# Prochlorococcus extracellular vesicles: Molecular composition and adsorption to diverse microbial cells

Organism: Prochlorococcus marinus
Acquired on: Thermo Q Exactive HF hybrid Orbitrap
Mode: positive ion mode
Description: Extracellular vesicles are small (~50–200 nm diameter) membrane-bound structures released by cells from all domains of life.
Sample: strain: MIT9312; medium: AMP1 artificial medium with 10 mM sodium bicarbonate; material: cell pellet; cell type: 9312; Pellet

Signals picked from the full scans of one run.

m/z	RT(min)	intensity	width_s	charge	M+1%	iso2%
676.811	22.76	9.5e6	32	1	10	5
614.811	22.76	8.7e6	32	1	9	4
358.892	22.76	8.1e6	35	1	4	-
738.812	22.76	8.1e6	32	-	-	-
764.739	22.76	7.6e6	29	-	-	-
804.759	22.76	5.3e6	31	-	-	-
782.775	22.76	5.3e6	32	1	12	-
742.757	22.76	4.3e6	30	1	9	-
895.785	22.76	1.8e6	27	-	-	-
381.878	22.76	1.7e6	35	-	-	-
514.834	22.76	1.6e6	34	-	-	-
789.821	22.76	1.4e6	29	-	-	-
889.748	22.76	1.3e6	30	-	-	-
749.803	22.76	9.9e5	29	-	-	-
253.962	22.76	8.6e5	37	-	-	-
731.755	22.76	8.3e5	25	-	-	-
817.721	22.76	7.1e5	19	-	-	-
696.852	22.76	7.1e5	34	-	-	-
316.921	22.76	7.0e5	36	-	-	-
865.286	22.76	7.0e5	28	-	-	-
296.918	22.77	3.2e7	40	-	-	-
208.938	22.77	3.0e7	40	-	-	-
526.883	22.77	2.9e7	38	1	8	4
380.900	22.77	2.7e7	38	-	-	-
252.928	22.77	2.1e7	39	1	3	-
424.864	22.77	2.0e7	35	-	-	-
548.865	22.77	1.9e7	36	-	-	-
632.847	22.77	1.8e7	34	1	9	5
486.864	22.77	1.8e7	35	1	6	4
464.883	22.77	1.7e7	38	-	-	-
105.043	22.77	1.5e7	21	1	5	-
610.865	22.77	1.4e7	36	-	-	-
358.918	22.77	1.1e7	40	-	-	-
354.895	22.77	9.6e6	35	-	-	-
778.830	22.77	9.0e6	33	1	10	5
530.830	22.77	8.6e6	34	-	-	-
442.901	22.77	8.0e6	39	1	7	-
698.794	22.77	7.3e6	32	-	-	-
209.972	22.77	4.9e6	40	1	5	-
862.812	22.77	3.8e6	34	-	-	-
130.958	22.77	3.1e6	37	-	-	-
106.972	22.77	2.6e6	19	-	-	-
248.931	22.77	1.7e6	36	-	-	-
448.864	22.77	1.6e6	35	-	-	-
620.798	22.77	1.0e6	35	-	-	-
740.783	22.77	8.5e5	29	-	-	-
801.313	22.77	7.0e5	30	-	-	-
386.887	22.77	6.6e5	38	-	-	-
342.898	22.79	2.2e6	37	-	-	-
298.922	22.79	7.0e5	40	-	-	-
380.874	22.80	4.2e7	35	-	-	-
508.847	22.80	1.0e7	34	-	-	-
212.936	22.80	8.0e6	41	-	-	-
884.794	22.80	7.5e6	32	-	-	-
720.775	22.80	6.3e6	31	1	10	-
826.739	22.80	4.7e6	30	-	-	-
848.721	22.80	1.7e6	25	-	-	-
873.803	22.80	1.5e6	30	-	-	-
655.833	22.80	1.2e6	32	-	-	-
844.723	22.80	1.2e6	25	-	-	-
771.784	22.80	1.1e6	21	-	-	-
802.781	22.80	1.0e6	28	-	-	-
593.807	22.80	9.5e5	30	-	-	-
846.749	22.80	9.2e5	26	-	-	-
762.765	22.80	8.9e5	27	-	-	-
822.742	22.80	8.9e5	28	-	-	-
718.833	22.80	8.1e5	33	-	-	-
823.798	22.80	7.9e5	32	-	-	-
868.729	22.80	7.9e5	21	-	-	-
570.847	22.82	1.5e7	34	1	8	5
694.848	22.82	1.3e7	34	1	11	-
129.957	22.82	5.6e6	43	-	-	-
698.766	22.82	5.2e6	30	1	8	19
758.821	22.82	2.4e6	31	-	-	-
837.729	22.82	1.7e6	27	-	-	-
447.850	22.82	1.6e6	33	-	-	-
747.830	22.82	1.3e6	33	-	-	-
866.757	22.82	1.3e6	19	1	10	-
795.739	22.82	1.1e6	20	-	-	-
705.838	22.82	9.3e5	29	-	-	-
739.815	22.82	9.1e5	30	-	-	-
382.904	22.82	8.5e5	37	-	-	-
667.794	22.82	8.2e5	20	-	-	-
594.805	22.82	7.7e5	29	-	-	-
404.886	22.82	7.5e5	34	-	-	-
426.868	22.82	7.2e5	38	-	-	-
854.295	22.82	7.2e5	29	2	92	-
699.800	22.82	6.8e5	26	-	-	-
864.783	22.83	2.1e6	28	-	-	-
784.743	22.83	9.5e5	25	-	-	-
751.775	22.83	8.1e5	30	-	-	-
90.977	22.83	7.1e5	35	-	-	-
780.801	22.84	1.5e6	28	-	-	-
605.792	22.84	1.5e6	21	-	-	-
791.794	22.84	1.3e6	27	-	-	-
877.748	22.84	8.4e5	24	-	-	-
707.811	22.84	7.6e5	30	-	-	-
656.801	22.84	7.5e5	7	-	-	-
665.820	22.84	6.8e5	10	-	-	-
381.904	22.86	1.3e6	38	-	-	-
119.082	22.92	3.0e6	4	-	-	-
85.077	22.92	2.7e6	4	-	-	-
103.087	22.92	2.7e6	4	-	-	-
842.713	22.93	9.1e5	6	-	-	-
850.791	22.93	8.1e5	5	-	-	-
861.781	22.93	7.6e5	5	-	-	-
808.799	22.93	6.8e5	6	-	-	-
780.713	22.95	1.9e6	6	-	-	-
758.731	22.95	9.1e5	7	-	-	-
820.733	22.95	9.1e5	8	-	-	-
714.737	22.95	8.9e5	9	-	-	-
798.750	22.95	8.1e5	9	-	-	-
608.777	22.96	2.4e6	8	-	-	-
630.785	22.96	1.7e6	8	-	-	-
396.849	22.98	1.1e7	10	1	4	6
462.820	22.98	6.4e6	10	1	5	5
502.813	22.98	5.3e6	9	1	6	9
564.839	22.98	5.1e6	10	1	6	8
568.785	22.98	4.9e6	9	1	6	8
648.822	22.98	4.2e6	10	1	8	10
440.839	22.98	3.7e6	10	-	-	-
732.804	22.98	3.4e6	9	1	13	8
436.841	22.98	3.2e6	10	-	-	-
586.821	22.98	2.9e6	9	-	-	-
670.804	22.98	2.9e6	9	1	10	9
674.749	22.98	2.8e6	7	1	7	-
816.786	22.98	2.5e6	8	1	15	10
524.821	22.98	2.5e6	10	-	-	-
608.803	22.98	2.1e6	9	-	-	-
692.785	22.98	2.0e6	8	-	-	-
546.804	22.98	1.9e6	9	-	-	-
652.768	22.98	1.8e6	8	-	-	-
754.786	22.98	1.6e6	8	-	-	-
714.770	22.98	1.6e6	7	-	-	-
794.804	22.98	1.4e6	9	-	-	-
838.767	22.98	1.2e6	8	-	-	-
736.750	22.98	1.1e6	8	-	-	-
668.741	22.98	9.1e5	10	-	-	-
290.884	22.99	2.4e7	13	1	2	7
356.856	22.99	1.2e7	12	1	4	8
334.874	22.99	9.4e6	13	1	4	6
542.857	22.99	7.5e6	12	1	8	8
396.874	22.99	5.7e6	13	1	5	-
418.856	22.99	4.5e6	11	1	6	-
480.857	22.99	4.1e6	12	1	6	8
502.839	22.99	3.8e6	10	1	6	-
330.877	22.99	3.7e6	11	-	-	-
626.840	22.99	3.4e6	10	1	8	8
710.822	22.99	2.7e6	10	-	-	-
458.875	22.99	2.3e6	12	-	-	-
584.758	22.99	1.8e6	10	-	-	-
690.723	22.99	1.2e6	9	-	-	-
832.760	22.99	1.0e6	11	-	-	-
624.750	22.99	9.8e5	9	-	-	-
370.869	22.99	9.4e5	9	-	-	-
318.879	22.99	8.7e5	10	-	-	-
770.760	22.99	8.2e5	9	-	-	-
708.759	22.99	7.5e5	10	-	-	-
796.687	22.99	7.5e5	8	-	-	-
224.912	23.01	6.5e6	14	-	-	-
87.092	23.01	3.1e6	4	-	-	-
94.046	23.01	1.9e6	127	-	-	-
748.778	23.01	1.6e6	11	-	-	-
540.795	23.01	1.1e6	11	-	-	-
114.103	23.01	1.1e6	5	-	-	-
130.098	23.01	1.0e6	4	-	-	-
624.777	23.01	9.2e5	10	-	-	-
161.999	23.01	8.8e5	33	-	-	-
114.559	23.01	8.3e5	9	-	-	-
185.954	23.01	8.1e5	15	-	-	-
131.082	23.01	7.8e5	6	-	-	-
730.745	23.01	6.8e5	9	-	-	-
145.097	23.02	4.2e6	5	-	-	-
194.118	23.02	2.7e6	6	-	-	-
143.082	23.02	2.1e6	4	-	-	-
480.819	23.02	1.1e6	10	-	-	-
127.087	23.02	9.3e5	7	-	-	-
154.098	23.02	9.2e5	7	-	-	-
109.076	23.02	8.4e5	7	-	-	-
562.777	23.02	7.7e5	10	-	-	-
111.092	23.02	7.2e5	8	-	-	-
129.102	23.02	7.2e5	5	-	-	-
228.910	23.04	3.0e6	15	-	-	-
518.787	23.04	2.2e6	10	-	-	-
414.846	23.04	1.0e6	13	-	-	-
646.760	23.04	9.3e5	9	-	-	-
810.778	23.04	7.6e5	12	-	-	-
250.892	23.05	2.8e7	14	1	3	7
184.920	23.05	2.1e7	15	1	1	7
312.892	23.05	7.0e6	14	-	-	-
268.902	23.05	5.4e6	13	-	-	-
686.778	23.05	1.2e6	10	-	-	-
602.795	23.05	1.2e6	12	-	-	-
706.697	23.05	6.9e5	9	-	-	-
412.822	23.07	5.2e6	11	1	4	14
478.794	23.07	2.8e6	11	-	-	-
664.796	23.07	1.8e6	11	-	-	-
518.813	23.07	1.7e6	11	-	-	-
456.814	23.07	1.6e6	11	-	-	-
346.851	23.07	1.5e6	12	-	-	-
